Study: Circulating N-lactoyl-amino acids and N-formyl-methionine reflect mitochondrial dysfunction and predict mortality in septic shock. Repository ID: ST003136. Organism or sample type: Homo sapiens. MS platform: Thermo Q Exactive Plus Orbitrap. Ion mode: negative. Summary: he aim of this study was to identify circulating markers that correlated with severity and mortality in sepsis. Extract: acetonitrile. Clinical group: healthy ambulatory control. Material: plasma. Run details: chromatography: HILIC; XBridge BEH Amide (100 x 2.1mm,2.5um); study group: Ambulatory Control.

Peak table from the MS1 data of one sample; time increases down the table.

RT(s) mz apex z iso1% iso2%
246 149.993 1.3e5 - - -
246 117.034 1.2e5 - - -
246 220.022 9.6e4 - - -
247 147.045 8.6e5 - - -
247 270.976 8.5e5 - - -
247 280.084 6.1e5 - - -
247 357.067 5.7e5 - - -
247 283.030 4.5e5 - - -
247 264.089 4.5e5 - - -
247 343.067 3.9e5 - - -
247 260.082 3.7e5 - - -
247 273.986 3.6e5 - - -
247 163.061 3.6e5 - - -
247 114.024 2.8e5 - - -
247 217.012 2.7e5 - - -
247 269.088 2.4e5 - - -
247 185.076 2.0e5 - - -
247 196.048 1.9e5 - - -
247 165.069 1.7e5 - - -
247 925.720 1.6e5 - - -
247 125.001 1.5e5 - - -
247 259.013 1.5e5 - - -
247 99.020 1.3e5 - - -
247 93.041 1.3e5 - - -
248 93.039 5.1e5 - - -
248 253.093 5.0e5 - - -
248 293.033 4.7e5 - - -
248 279.099 4.7e5 - - -
248 74.024 4.7e5 - - -
248 207.078 4.0e5 - - -
248 118.031 3.6e5 - - -
248 207.058 2.2e5 - - -
248 147.066 2.0e5 - - -
248 279.087 1.9e5 - - -
248 256.103 1.8e5 - - -
248 148.980 1.6e5 - - -
248 144.046 1.6e5 - - -
248 167.932 1.4e5 - - -
248 276.084 9.2e4 - - -
249 92.006 7.5e5 - - -
249 92.039 5.4e5 - - -
249 92.040 3.2e5 - - -
249 92.026 2.8e5 - - -
249 356.070 1.8e5 - - -
249 201.065 1.5e5 - - -
249 146.061 1.4e5 - - -
249 191.060 1.2e5 - - -
249 206.067 8.4e4 - - -
250 171.028 8.7e5 - - -
250 117.056 5.2e5 - - -
250 92.065 3.8e5 - - -
250 627.375 3.3e5 1 48 -
250 202.068 3.2e5 - - -
250 106.050 3.2e5 - - -
250 206.075 3.1e5 - - -
250 146.983 3.0e5 - - -
250 215.054 2.8e5 - - -
250 185.043 2.5e5 - - -
250 360.077 1.6e5 - - -
252 203.071 5.6e5 - - -
252 269.979 2.4e5 - - -
252 218.033 7.8e4 - - -
253 83.025 8.3e5 - - -
253 287.990 4.1e5 - - -
253 119.947 3.9e5 - - -
253 291.996 3.5e5 - - -
253 218.049 3.4e5 - - -
253 207.054 2.5e5 - - -
253 331.033 2.3e5 - - -
253 289.986 1.6e5 - - -
253 290.983 1.1e5 - - -
253 224.068 9.7e4 - - -
253 328.994 7.3e4 - - -
253 250.073 6.1e4 - - -
253 211.009 5.1e4 - - -
253 202.072 5.0e4 - - -
254 129.019 4.8e5 - - -
254 287.058 4.0e5 - - -
254 116.072 3.6e5 - - -
254 146.966 2.5e5 - - -
254 247.063 2.1e5 - - -
254 266.804 2.0e5 - - -
254 242.101 1.8e5 - - -
254 171.078 1.7e5 - - -
254 223.098 1.7e5 - - -
254 159.077 1.6e5 - - -
254 209.934 9.6e4 - - -
254 103.045 9.4e4 - - -
254 160.041 8.6e4 - - -
254 272.795 8.0e4 - - -
254 177.016 7.6e4 - - -
254 103.076 6.4e4 - - -
254 314.906 5.3e4 - - -
254 330.037 5.2e4 - - -
254 145.051 4.1e4 - - -
255 215.073 8.6e5 1 8 11
255 227.033 7.9e5 - - -
255 208.935 7.5e5 - - -
255 173.057 6.4e5 - - -
255 212.091 5.9e5 - - -
255 158.082 5.8e5 - - -
255 303.072 5.1e5 - - -
255 160.842 4.2e5 - - -
255 268.801 3.9e5 - - -
255 98.949 3.3e5 - - -
255 210.932 3.2e5 - - -
255 103.044 3.2e5 - - -
255 223.009 3.0e5 - - -
255 222.011 2.8e5 - - -
255 330.919 2.8e5 - - -
255 162.839 2.5e5 - - -
255 298.990 2.4e5 - - -
255 270.798 2.2e5 - - -
255 185.022 2.2e5 - - -
255 214.077 2.2e5 - - -
255 338.088 2.1e5 - - -
255 148.991 2.0e5 - - -
255 115.921 1.6e5 - - -
255 312.909 1.6e5 - - -
255 174.017 1.3e5 - - -
255 100.946 1.2e5 - - -
255 122.025 1.1e5 - - -
255 154.881 1.1e5 - - -
255 286.772 1.1e5 - - -
255 332.916 1.0e5 - - -
255 309.100 8.6e4 - - -
255 152.030 8.4e4 - - -
255 326.759 8.4e4 - - -
255 258.921 7.8e4 - - -
255 226.075 7.3e4 - - -
255 324.763 6.8e4 - - -
255 222.968 6.3e4 - - -
255 282.778 6.1e4 - - -
255 153.869 5.7e4 - - -
255 127.040 5.6e4 - - -
256 88.041 8.1e5 - - -
256 186.077 1.6e5 - - -
256 233.078 1.4e5 - - -
256 219.088 1.3e5 - - -
256 417.213 1.3e5 - - -
256 283.164 1.2e5 - - -
256 250.982 1.2e5 - - -
256 539.250 1.1e5 - - -
256 137.892 1.0e5 - - -
256 212.840 9.8e4 - - -
256 187.020 9.5e4 - - -
256 229.048 9.3e4 - - -
256 129.092 8.7e4 - - -
256 113.061 7.1e4 - - -
256 138.019 6.1e4 - - -
256 228.064 5.7e4 - - -
256 156.001 4.5e4 - - -
256 284.268 4.4e4 - - -
257 131.084 5.4e5 1 11 -
257 91.051 4.1e5 - - -
257 541.265 2.7e5 1 34 -
257 263.094 1.9e5 - - -
257 103.015 1.4e5 - - -
257 188.093 1.2e5 - - -
257 143.046 1.2e5 - - -
257 172.958 1.2e5 - - -
257 203.051 1.1e5 - - -
257 140.035 1.0e5 - - -
257 166.984 8.4e4 - - -
257 296.074 8.3e4 - - -
257 230.072 8.1e4 - - -
259 153.031 5.8e5 - - -
259 306.058 2.9e5 - - -
259 231.068 2.8e5 - - -
259 303.018 1.4e5 - - -
259 279.039 1.0e5 - - -
259 253.108 9.5e4 - - -
259 244.060 6.8e4 - - -
259 281.249 6.6e4 - - -
259 379.035 6.1e4 - - -
259 275.092 5.6e4 - - -
259 117.929 5.5e4 - - -
259 293.105 5.3e4 - - -
259 432.225 5.3e4 - - -
259 319.056 4.2e4 - - -
260 301.021 4.3e5 - - -
260 97.041 3.7e5 - - -
260 220.063 2.8e5 - - -
260 216.056 2.4e5 - - -
260 327.024 2.0e5 - - -
260 487.132 1.1e5 - - -
260 235.040 1.0e5 - - -
260 265.044 9.1e4 - - -
260 200.104 8.5e4 - - -
260 358.980 7.9e4 - - -
260 389.122 6.4e4 - - -
260 527.213 6.2e4 - - -
260 329.021 6.1e4 - - -
260 416.848 5.2e4 - - -
260 353.146 4.3e4 - - -
260 94.030 4.3e4 - - -
260 265.056 4.0e4 - - -
261 298.933 2.0e5 - - -
261 427.086 1.5e5 - - -
261 300.930 1.0e5 - - -
261 358.889 1.0e5 - - -
261 356.892 9.1e4 - - -
261 219.066 5.9e4 - - -
261 592.263 5.7e4 - - -
261 449.067 5.6e4 - - -
261 183.097 4.3e4 - - -
262 140.010 6.6e5 - - -
262 240.975 5.2e5 1 5 39
262 389.022 2.8e5 - - -
262 97.005 2.2e5 - - -
262 276.062 1.1e5 - - -
262 446.980 1.1e5 - - -
262 316.121 7.1e4 - - -
262 302.065 5.0e4 - - -
262 300.952 4.7e4 - - -
262 184.073 4.6e4 - - -
262 122.000 4.4e4 - - -
263 146.046 8.0e5 - - -
263 96.021 2.3e5 - - -
263 184.013 2.2e5 - - -
263 281.099 1.9e5 - - -
263 613.360 1.6e5 1 35 -
263 322.077 1.3e5 - - -
263 176.994 1.2e5 - - -
263 367.040 1.1e5 - - -
263 267.994 7.8e4 - - -
263 244.083 5.5e4 - - -
263 118.992 5.3e4 - - -
263 157.062 5.1e4 - - -
263 331.177 4.9e4 - - -
263 178.991 3.8e4 - - -
265 216.088 6.2e5 1 11 9
265 199.038 6.0e5 1 18 -
265 139.026 3.2e5 - - -
265 267.074 1.7e5 - - -
265 144.030 1.4e5 - - -
265 261.029 1.1e5 - - -
265 252.065 9.4e4 - - -
265 112.999 9.4e4 - - -
265 207.051 7.7e4 - - -
265 231.099 5.9e4 - - -
265 181.000 5.5e4 - - -
265 307.085 4.7e4 - - -
265 132.020 4.6e4 - - -
265 209.057 4.1e4 - - -
266 149.046 7.2e5 - - -
266 158.082 5.9e5 1 9 -
266 406.070 5.1e5 1 20 33
266 138.023 3.0e5 - - -
266 115.015 1.8e5 - - -
266 219.078 1.5e5 - - -
266 317.059 1.1e5 - - -
266 415.198 1.0e5 - - -
266 150.023 9.8e4 - - -
266 289.070 9.2e4 - - -
266 330.919 8.8e4 - - -
266 102.038 4.8e4 - - -
267 94.925 7.2e5 - - -
267 212.091 6.1e5 1 10 -
267 243.018 4.9e5 - - -
267 194.906 4.5e5 - - -
267 131.084 3.5e5 - - -
267 170.080 1.8e5 - - -
267 231.022 1.6e5 - - -
267 229.119 1.4e5 - - -
267 174.077 1.2e5 - - -
267 233.026 1.2e5 - - -
267 283.164 1.1e5 - - -
267 122.025 8.2e4 - - -
267 347.171 6.4e4 - - -
267 337.057 5.8e4 - - -
267 228.065 5.6e4 - - -
267 653.057 5.4e4 - - -
267 209.934 4.9e4 - - -
267 136.052 3.8e4 - - -
268 146.082 5.3e5 - - -
268 128.072 4.3e5 - - -
268 505.010 2.9e5 1 25 31
268 318.169 1.4e5 - - -
268 220.029 1.1e5 - - -
268 637.345 9.1e4 - - -
268 172.062 8.9e4 - - -
268 562.968 8.6e4 - - -
268 212.024 7.9e4 - - -
268 195.906 7.4e4 - - -
268 259.130 7.1e4 - - -
268 343.995 6.8e4 - - -
268 345.228 6.4e4 - - -
268 564.965 6.3e4 - - -
268 520.984 5.8e4 - - -
268 336.061 5.3e4 - - -
269 205.047 5.1e5 1 13 -
269 283.069 4.9e5 1 15 -
269 463.025 1.5e5 1 18 -
269 200.986 1.0e5 - - -
269 277.003 9.7e4 - - -
269 130.103 7.6e4 - - -
269 609.093 7.1e4 - - -
269 260.078 5.9e4 - - -
269 220.083 4.8e4 - - -
269 587.013 3.9e4 - - -
271 315.042 5.0e5 1 11 -
271 851.146 3.2e5 - - -
271 873.128 1.6e5 - - -
271 253.120 1.2e5 - - -
271 211.083 1.1e5 - - -
271 304.044 1.0e5 - - -
271 275.071 9.9e4 - - -
271 895.109 8.3e4 - - -
271 469.033 8.2e4 - - -
271 529.054 8.0e4 - - -
271 218.020 6.0e4 - - -
271 262.020 4.4e4 - - -
272 144.067 7.9e5 - - -
272 249.079 4.1e5 1 8 -
272 137.036 4.1e5 - - -
272 311.116 4.0e5 - - -
272 255.035 2.0e5 - - -
272 93.046 1.3e5 - - -
272 252.089 1.2e5 - - -
272 248.083 1.0e5 - - -
272 254.039 5.9e4 - - -
272 233.057 5.7e4 - - -
272 201.088 5.2e4 - - -
272 250.987 4.9e4 - - -
272 264.087 3.7e4 - - -
273 215.104 5.3e5 1 9 -
273 74.025 5.0e5 - - -
273 176.057 3.6e5 - - -
273 283.079 3.4e5 - - -
273 339.111 2.0e5 - - -
273 495.107 1.6e5 1 26 34
273 300.113 6.9e4 - - -
273 338.115 3.9e4 - - -
274 77.022 7.3e5 - - -
274 142.051 6.0e5 1 7 -
274 206.003 3.4e5 - - -
274 203.037 2.9e5 - - -
274 278.093 2.5e5 - - -
274 282.006 2.1e5 - - -
274 230.047 2.0e5 - - -
274 223.009 1.8e5 - - -
274 199.059 1.8e5 - - -
274 100.041 1.6e5 - - -
274 119.947 1.5e5 - - -
274 188.036 1.5e5 - - -
274 146.966 1.3e5 - - -
274 285.094 1.2e5 - - -
274 208.000 1.1e5 - - -
274 318.997 8.8e4 - - -
274 173.994 8.2e4 - - -
274 157.037 7.2e4 - - -
274 263.058 6.9e4 - - -
274 319.077 6.9e4 - - -
274 120.997 5.9e4 - - -
274 233.020 5.9e4 - - -
274 193.035 4.8e4 - - -
274 176.036 4.6e4 - - -
274 141.011 4.5e4 - - -
274 239.093 4.4e4 - - -
274 270.040 3.7e4 - - -
275 190.052 5.6e5 1 8 -
275 217.053 5.3e5 - - -
275 173.026 3.3e5 - - -
275 186.046 2.2e5 - - -
275 247.063 2.2e5 - - -
275 82.030 2.2e5 - - -
275 201.058 1.9e5 - - -
275 176.994 1.8e5 - - -
275 220.063 1.3e5 - - -
275 216.056 1.3e5 - - -
275 201.989 1.2e5 - - -
275 205.051 1.0e5 - - -
275 194.046 9.7e4 - - -
275 145.014 9.3e4 - - -
275 175.039 9.2e4 - - -
275 221.067 9.0e4 - - -
275 365.121 8.4e4 - - -
275 172.030 8.3e4 - - -
275 229.008 7.7e4 - - -
275 317.161 7.6e4 - - -
275 265.057 7.1e4 - - -
275 185.023 6.3e4 - - -
275 422.065 5.7e4 - - -
275 231.069 5.5e4 - - -
275 339.964 5.5e4 - - -
275 178.991 5.0e4 - - -
275 209.057 4.5e4 - - -
275 213.114 3.9e4 - - -
275 114.056 3.7e4 - - -
277 307.085 4.0e5 1 11 -
277 255.088 3.2e5 1 14 -
277 222.099 2.1e5 - - -
277 124.002 1.9e5 - - -
277 259.013 1.9e5 - - -
277 147.030 1.4e5 - - -
277 306.088 1.2e5 - - -
277 223.020 9.1e4 - - -
277 141.023 3.7e4 - - -
278 116.973 3.8e5 - - -
